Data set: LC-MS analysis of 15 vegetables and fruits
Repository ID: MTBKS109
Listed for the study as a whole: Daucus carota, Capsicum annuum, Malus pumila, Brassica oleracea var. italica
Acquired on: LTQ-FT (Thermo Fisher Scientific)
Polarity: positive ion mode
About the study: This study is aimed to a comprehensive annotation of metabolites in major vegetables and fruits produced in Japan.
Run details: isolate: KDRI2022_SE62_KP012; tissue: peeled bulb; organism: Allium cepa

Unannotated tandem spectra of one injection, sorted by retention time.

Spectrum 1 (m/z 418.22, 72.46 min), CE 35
266.95 (4)
281.09 (7)
369.20 (6)
387.04 (100)

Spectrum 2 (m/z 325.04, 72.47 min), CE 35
112.96 (3)
128.96 (10)
130.94 (4)
144.85 (3)
160.92 (6)
168.95 (3)
203.00 (3)
212.05 (4)
235.02 (24)
268.12 (100)
269.10 (19)
307.21 (4)

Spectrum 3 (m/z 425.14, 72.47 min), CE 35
122.90 (15)
195.21 (16)
225.15 (14)
251.19 (43)
253.37 (13)
281.32 (17)
304.26 (21)
314.22 (18)
317.35 (22)
323.45 (13)
324.92 (23)
333.51 (23)
334.94 (47)
337.85 (17)
351.39 (41)
365.15 (28)
367.21 (13)
379.29 (32)
384.00 (27)
390.34 (24)
406.14 (49)
407.16 (100)

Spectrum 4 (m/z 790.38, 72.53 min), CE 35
331.92 (11)
338.74 (46)
387.14 (12)
404.05 (74)
439.15 (6)
487.78 (19)
541.14 (21)
549.31 (36)
581.25 (10)
591.45 (13)
596.35 (39)
700.32 (33)
726.01 (100)
745.95 (14)
754.36 (11)
758.22 (16)
771.49 (24)
772.17 (8)
773.32 (18)

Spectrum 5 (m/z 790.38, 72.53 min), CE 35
325.04 (11)
389.23 (11)
432.39 (14)
490.53 (11)
534.80 (26)
554.18 (20)
615.48 (21)
621.63 (13)
660.26 (19)
679.61 (26)
690.57 (24)
691.94 (31)
694.77 (13)
728.39 (14)
731.71 (14)
736.21 (36)
745.11 (20)
746.07 (27)
747.69 (31)
749.72 (61)
758.58 (34)
773.29 (100)

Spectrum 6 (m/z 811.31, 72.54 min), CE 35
377.26 (26)
409.16 (33)
425.19 (100)
479.28 (40)
482.46 (14)
485.52 (11)
506.31 (36)
511.60 (14)
613.24 (17)
701.20 (35)
704.42 (29)
711.98 (12)
725.44 (42)
737.60 (67)
750.32 (21)
751.61 (22)
753.41 (37)
775.49 (26)
777.45 (36)
792.17 (19)
793.26 (24)

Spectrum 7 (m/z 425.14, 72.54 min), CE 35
169.29 (14)
202.97 (17)
237.35 (16)
238.15 (16)
239.20 (36)
246.98 (14)
249.10 (23)
251.08 (10)
262.95 (11)
271.41 (13)
292.04 (10)
295.40 (14)
321.26 (19)
327.21 (13)
337.17 (15)
341.36 (9)
365.22 (38)
379.53 (16)
389.05 (20)
393.05 (14)
406.15 (10)
407.19 (100)

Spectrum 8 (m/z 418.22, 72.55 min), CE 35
267.03 (3)
281.08 (8)
369.20 (6)
387.07 (100)

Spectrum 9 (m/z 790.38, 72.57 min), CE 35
295.14 (14)
347.17 (4)
387.08 (8)
399.23 (21)
403.92 (67)
410.49 (12)
437.45 (8)
438.46 (27)
599.26 (7)
652.15 (3)
669.47 (34)
715.00 (6)
717.34 (10)
734.63 (6)
754.69 (19)
772.15 (100)

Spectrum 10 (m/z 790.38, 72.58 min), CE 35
341.37 (59)
376.12 (17)
386.90 (16)
394.28 (82)
402.37 (30)
431.51 (20)
477.19 (18)
480.49 (13)
513.31 (79)
609.97 (28)
629.20 (44)
654.75 (14)
671.27 (42)
693.07 (26)
699.32 (67)
723.38 (28)
745.29 (49)
772.87 (100)
773.58 (22)

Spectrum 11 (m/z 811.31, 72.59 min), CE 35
248.92 (7)
425.39 (100)
460.30 (22)
467.97 (14)
469.23 (23)
475.34 (51)
586.81 (40)
625.37 (13)
650.59 (39)
668.35 (46)
721.34 (23)
729.39 (11)
753.42 (52)
757.76 (44)
793.88 (13)

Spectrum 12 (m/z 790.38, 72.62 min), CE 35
255.08 (11)
343.04 (32)
382.69 (18)
385.18 (13)
387.00 (29)
404.04 (100)
409.27 (9)
431.21 (15)
498.57 (9)
520.44 (22)
552.11 (38)
597.00 (49)
655.97 (11)
660.21 (44)
697.12 (32)
709.56 (28)
715.57 (22)
725.10 (13)
726.78 (23)
754.26 (13)
766.54 (51)
772.34 (63)

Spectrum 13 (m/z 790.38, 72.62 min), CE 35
249.12 (7)
387.34 (20)
405.23 (20)
409.19 (14)
539.32 (16)
549.54 (23)
554.01 (22)
568.41 (20)
619.08 (100)
643.11 (35)
663.29 (19)
664.00 (31)
688.44 (11)
709.42 (15)
716.56 (15)
731.40 (30)

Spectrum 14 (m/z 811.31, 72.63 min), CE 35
349.09 (12)
382.05 (11)
403.39 (15)
423.15 (6)
425.28 (100)
449.97 (13)
467.84 (7)
567.36 (20)
583.86 (6)
667.24 (11)
712.88 (15)
753.33 (10)
765.79 (6)
767.33 (23)
792.56 (43)
793.27 (15)

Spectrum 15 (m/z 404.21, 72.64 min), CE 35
387.35 (17)
388.09 (100)

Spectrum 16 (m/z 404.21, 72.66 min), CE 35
387.95 (100)

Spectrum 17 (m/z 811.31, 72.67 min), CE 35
242.97 (11)
367.85 (7)
425.09 (32)
426.33 (6)
470.64 (10)
488.18 (100)
546.98 (12)
568.51 (6)
583.52 (3)
595.37 (4)
641.01 (16)
669.12 (4)
677.16 (5)
695.21 (6)
749.06 (13)
753.78 (3)
775.36 (14)
776.19 (22)
781.37 (17)
811.66 (6)

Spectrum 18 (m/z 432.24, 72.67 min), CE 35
263.07 (3)
267.06 (5)
281.17 (6)
369.19 (5)
387.08 (100)

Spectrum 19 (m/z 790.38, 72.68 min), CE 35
346.04 (30)
356.25 (14)
388.55 (18)
396.30 (13)
405.11 (30)
439.06 (12)
490.68 (27)
571.01 (13)
663.18 (41)
697.15 (12)
731.50 (67)
745.96 (36)
767.90 (81)
769.58 (14)
773.97 (100)

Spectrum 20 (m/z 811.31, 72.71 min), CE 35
349.37 (5)
355.23 (7)
425.28 (4)
472.38 (8)
488.10 (100)
527.51 (16)
537.24 (14)
546.93 (6)
553.48 (14)
570.56 (24)
583.34 (5)
585.23 (13)
635.46 (6)
647.63 (9)
659.27 (7)
699.33 (15)
754.39 (12)
767.75 (9)
781.29 (10)
794.34 (25)
795.41 (8)

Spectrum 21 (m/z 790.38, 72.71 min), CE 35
393.39 (10)
412.26 (7)
449.25 (9)
467.30 (7)
477.10 (20)
501.21 (12)
583.19 (27)
646.51 (19)
661.94 (11)
675.34 (36)
682.19 (12)
702.43 (46)
728.46 (36)
731.35 (13)
756.02 (12)
763.21 (30)
774.08 (100)

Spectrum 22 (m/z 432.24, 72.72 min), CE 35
266.99 (5)
281.09 (9)
369.08 (6)
387.06 (100)

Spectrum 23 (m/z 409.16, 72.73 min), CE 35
217.01 (5)
256.39 (4)
289.12 (100)
307.01 (3)
321.28 (4)
349.39 (10)
365.34 (4)
379.30 (8)
390.30 (53)
391.33 (20)

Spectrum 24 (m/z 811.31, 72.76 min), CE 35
387.22 (9)
425.16 (13)
437.23 (15)
488.17 (100)
510.40 (8)
514.87 (30)
519.07 (17)
544.97 (5)
566.89 (16)
585.13 (12)
590.77 (11)
606.22 (7)
615.26 (12)
653.94 (8)
658.88 (10)
722.05 (7)
743.40 (13)
767.23 (18)
780.15 (6)
784.83 (13)
788.45 (14)
794.47 (10)

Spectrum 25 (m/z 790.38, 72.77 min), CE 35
344.36 (49)
406.15 (20)
465.50 (27)
599.62 (28)
658.30 (11)
661.27 (26)
664.13 (52)
669.94 (20)
672.04 (100)
686.42 (44)
720.66 (50)
728.04 (25)
737.95 (18)
746.26 (15)
755.48 (67)
756.25 (19)
773.25 (20)
774.56 (50)

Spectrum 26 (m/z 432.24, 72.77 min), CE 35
263.14 (3)
267.03 (5)
281.08 (10)
369.10 (7)
387.04 (100)

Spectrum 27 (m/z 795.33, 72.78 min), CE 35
409.25 (100)
537.25 (3)
607.65 (5)
758.57 (4)

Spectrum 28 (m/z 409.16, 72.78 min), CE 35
214.93 (4)
256.00 (9)
289.10 (100)
309.26 (4)
310.29 (3)
318.47 (4)
348.65 (7)
372.38 (3)
373.24 (3)
378.94 (8)
381.31 (4)
390.40 (45)
391.24 (41)

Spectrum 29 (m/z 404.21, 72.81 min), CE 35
386.45 (10)
387.10 (100)

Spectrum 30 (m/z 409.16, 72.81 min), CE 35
256.15 (3)
289.07 (100)
352.07 (5)
379.20 (10)
390.34 (43)
391.26 (25)

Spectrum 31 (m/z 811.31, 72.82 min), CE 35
350.85 (13)
427.17 (49)
443.74 (19)
463.24 (50)
488.19 (52)
489.26 (49)
541.06 (32)
544.08 (43)
554.66 (96)
641.40 (95)
686.72 (44)
697.09 (89)
759.23 (51)
776.93 (100)
781.24 (14)
795.31 (77)

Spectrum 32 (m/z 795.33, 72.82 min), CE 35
409.31 (100)
735.17 (6)
749.22 (4)

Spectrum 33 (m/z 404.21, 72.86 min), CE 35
386.97 (100)

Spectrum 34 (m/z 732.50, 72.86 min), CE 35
310.28 (4)
328.42 (5)
346.29 (100)

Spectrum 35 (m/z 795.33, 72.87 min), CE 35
346.39 (4)
409.28 (100)
480.78 (3)
662.37 (4)
697.21 (4)
702.90 (6)
717.76 (8)
749.15 (3)
777.15 (8)

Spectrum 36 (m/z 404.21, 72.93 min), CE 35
386.98 (100)

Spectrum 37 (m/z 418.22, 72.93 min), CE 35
267.03 (4)
281.04 (6)
369.22 (5)
387.06 (100)

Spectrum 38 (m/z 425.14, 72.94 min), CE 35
160.97 (26)
194.84 (17)
203.17 (13)
228.96 (21)
262.04 (21)
267.12 (24)
277.31 (21)
295.14 (17)
302.14 (13)
307.08 (30)
318.94 (15)
332.27 (19)
351.27 (12)
365.17 (27)
367.24 (22)
379.30 (22)
382.59 (14)
388.63 (22)
389.34 (28)
406.17 (94)
407.30 (100)
408.63 (12)

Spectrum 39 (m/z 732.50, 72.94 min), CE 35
310.38 (8)
328.35 (5)
346.26 (100)

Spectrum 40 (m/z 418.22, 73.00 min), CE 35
267.08 (4)
281.02 (9)
369.13 (6)
387.08 (100)

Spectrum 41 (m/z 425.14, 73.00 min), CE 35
136.99 (8)
219.59 (8)
237.15 (14)
253.16 (10)
293.11 (8)
304.46 (10)
307.21 (11)
308.06 (19)
309.46 (7)
311.14 (8)
337.19 (9)
351.18 (17)
361.18 (11)
365.27 (23)
367.13 (37)
378.28 (12)
379.56 (9)
388.17 (20)
389.36 (38)
406.23 (74)
407.28 (100)
425.13 (10)

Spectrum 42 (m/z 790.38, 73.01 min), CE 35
263.33 (39)
270.81 (34)
353.47 (34)
404.13 (22)
442.05 (67)
502.54 (41)
521.37 (23)
528.32 (47)
573.92 (25)
607.59 (66)
653.24 (27)
660.96 (19)
679.97 (29)
692.29 (50)
713.66 (41)
714.90 (21)
717.47 (59)
733.22 (49)
735.98 (17)
746.66 (23)
753.38 (23)
772.09 (100)

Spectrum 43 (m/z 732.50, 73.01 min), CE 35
310.53 (5)
328.43 (4)
346.35 (100)

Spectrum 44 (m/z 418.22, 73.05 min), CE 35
266.98 (4)
280.98 (8)
369.09 (7)
387.05 (100)

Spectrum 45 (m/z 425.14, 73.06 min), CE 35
181.09 (9)
209.98 (12)
237.05 (9)
254.12 (9)
307.22 (8)
309.20 (22)
311.23 (11)
319.02 (10)
321.47 (9)
325.18 (16)
331.51 (18)
339.35 (10)
353.32 (17)
359.40 (13)
362.18 (8)
365.14 (43)
367.59 (10)
379.42 (16)
384.21 (15)
389.25 (11)
406.37 (49)
407.26 (100)

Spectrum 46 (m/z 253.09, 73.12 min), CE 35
128.96 (9)
129.92 (12)
150.95 (100)
151.86 (77)
152.96 (7)
167.00 (5)
167.98 (8)
175.98 (4)
180.02 (5)
186.03 (9)
188.05 (10)
190.22 (4)
198.08 (11)
199.90 (4)
205.97 (31)
208.26 (5)
218.01 (18)
226.14 (11)
235.92 (94)
239.10 (28)
240.13 (5)
253.24 (15)

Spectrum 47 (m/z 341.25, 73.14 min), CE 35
307.15 (4)
325.22 (100)

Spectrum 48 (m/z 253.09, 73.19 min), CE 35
94.77 (3)
103.07 (4)
103.95 (4)
129.05 (8)
129.89 (11)
150.90 (99)
151.89 (100)
152.99 (8)
167.88 (4)
178.91 (5)
180.03 (12)
186.17 (10)
198.19 (4)
205.96 (31)
208.04 (4)
210.08 (4)
225.44 (8)
226.11 (15)
227.06 (4)
235.91 (18)
239.13 (31)
253.11 (10)

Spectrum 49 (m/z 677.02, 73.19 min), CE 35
218.29 (100)
308.70 (24)
317.26 (27)
405.25 (28)
416.63 (20)
422.15 (21)
424.84 (26)
474.47 (55)
495.86 (22)
535.32 (19)
545.73 (74)
553.18 (30)
562.67 (28)
589.65 (43)
604.35 (24)
610.87 (31)
621.28 (46)
622.92 (33)
640.12 (19)
656.55 (24)
658.24 (63)
658.95 (22)

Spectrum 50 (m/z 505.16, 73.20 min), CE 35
176.88 (10)
193.23 (9)
253.09 (48)
263.80 (10)
271.29 (11)
285.08 (12)
309.14 (19)
310.35 (9)
345.00 (9)
369.39 (8)
371.26 (8)
373.19 (10)
376.12 (18)
411.29 (15)
419.23 (12)
447.10 (26)
474.72 (15)
480.29 (9)
486.20 (25)
487.06 (100)
496.15 (10)
501.01 (21)

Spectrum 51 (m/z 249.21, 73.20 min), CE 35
94.77 (40)
100.71 (19)
114.92 (19)
116.66 (23)
121.18 (17)
138.79 (25)
147.19 (48)
165.18 (22)
169.00 (17)
175.16 (22)
178.95 (70)
187.37 (35)
188.93 (66)
192.88 (15)
205.05 (53)
206.92 (30)
221.31 (100)
222.16 (63)
227.75 (38)
228.60 (40)
230.96 (42)
234.11 (34)

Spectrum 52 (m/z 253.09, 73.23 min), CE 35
128.87 (10)
129.87 (4)
132.93 (3)
150.89 (100)
151.94 (94)
152.94 (6)
179.01 (4)
180.19 (3)
186.12 (3)
198.07 (12)
226.05 (13)
235.90 (12)
239.17 (34)
240.05 (3)
253.06 (45)

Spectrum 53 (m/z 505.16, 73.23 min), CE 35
253.08 (100)
255.30 (9)
285.13 (5)
287.10 (6)
301.27 (7)
310.58 (7)
361.11 (11)
378.70 (9)
404.65 (7)
416.17 (7)
423.82 (16)
443.17 (10)
455.47 (8)
456.15 (5)
459.28 (47)
468.74 (7)
469.69 (28)
471.54 (13)
486.35 (27)
487.29 (34)
490.24 (6)
496.66 (29)

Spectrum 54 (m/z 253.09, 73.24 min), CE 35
128.90 (12)
130.04 (8)
131.00 (5)
140.90 (3)
147.03 (3)
150.88 (36)
151.90 (84)
152.93 (100)
166.91 (9)
171.14 (3)
185.03 (5)
186.95 (4)
195.02 (4)
199.16 (6)
210.99 (3)
218.99 (4)
226.41 (5)
227.12 (8)
237.03 (29)
238.99 (8)
239.97 (43)
240.85 (3)

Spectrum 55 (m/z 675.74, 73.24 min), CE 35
195.14 (24)
279.83 (33)
285.12 (29)
302.17 (21)
351.46 (41)
394.07 (55)
442.15 (23)
464.87 (30)
468.35 (28)
469.28 (30)
476.99 (31)
516.44 (18)
546.08 (22)
558.33 (19)
568.35 (52)
602.60 (47)
615.43 (51)
617.32 (29)
628.96 (100)
639.29 (45)
654.66 (74)
657.14 (85)

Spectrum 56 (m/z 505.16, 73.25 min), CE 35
211.15 (16)
225.04 (26)
227.01 (16)
253.21 (87)
254.13 (100)
293.40 (39)
313.48 (17)
323.19 (18)
326.21 (22)
368.24 (17)
397.11 (18)
400.15 (26)
418.94 (31)
443.22 (59)
445.92 (14)
465.35 (17)
470.18 (31)
473.43 (17)
475.18 (20)
487.56 (88)
488.44 (65)
489.10 (14)

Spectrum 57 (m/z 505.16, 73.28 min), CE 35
209.02 (17)
253.18 (100)
285.24 (11)
289.30 (19)
294.01 (19)
297.17 (16)
309.29 (27)
313.32 (16)
356.80 (13)
371.08 (17)
375.03 (52)
379.23 (24)
395.25 (18)
420.10 (17)
431.12 (24)
442.45 (13)
456.33 (16)
464.63 (12)
473.43 (11)
485.38 (12)
486.71 (39)
487.59 (48)

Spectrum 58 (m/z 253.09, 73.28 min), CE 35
123.90 (5)
128.08 (4)
129.18 (15)
130.00 (10)
130.97 (8)
142.91 (6)
150.95 (39)
152.00 (99)
152.96 (100)
166.96 (8)
169.04 (9)
177.15 (4)
179.00 (4)
187.01 (5)
199.02 (17)
209.11 (4)
219.13 (14)
227.05 (21)
237.08 (35)
239.11 (8)
240.11 (23)
240.81 (6)

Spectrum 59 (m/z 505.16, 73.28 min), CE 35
153.27 (16)
181.07 (11)
253.11 (50)
254.12 (100)
255.09 (13)
312.68 (28)
344.33 (14)
352.08 (10)
362.10 (24)
393.29 (14)
442.36 (15)
448.44 (17)
456.04 (15)
460.27 (10)
461.09 (10)
470.37 (19)
471.26 (34)
487.02 (10)
488.16 (73)
488.80 (15)
491.73 (10)
496.60 (14)

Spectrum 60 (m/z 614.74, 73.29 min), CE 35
277.06 (31)
316.16 (18)
341.96 (19)
344.04 (20)
348.42 (21)
355.39 (20)
362.15 (43)
363.21 (23)
368.00 (16)
432.53 (40)
468.02 (20)
472.28 (16)
487.91 (29)
494.92 (20)
514.19 (16)
515.87 (18)
525.02 (60)
528.51 (32)
536.00 (16)
569.14 (51)
596.27 (100)
597.00 (28)
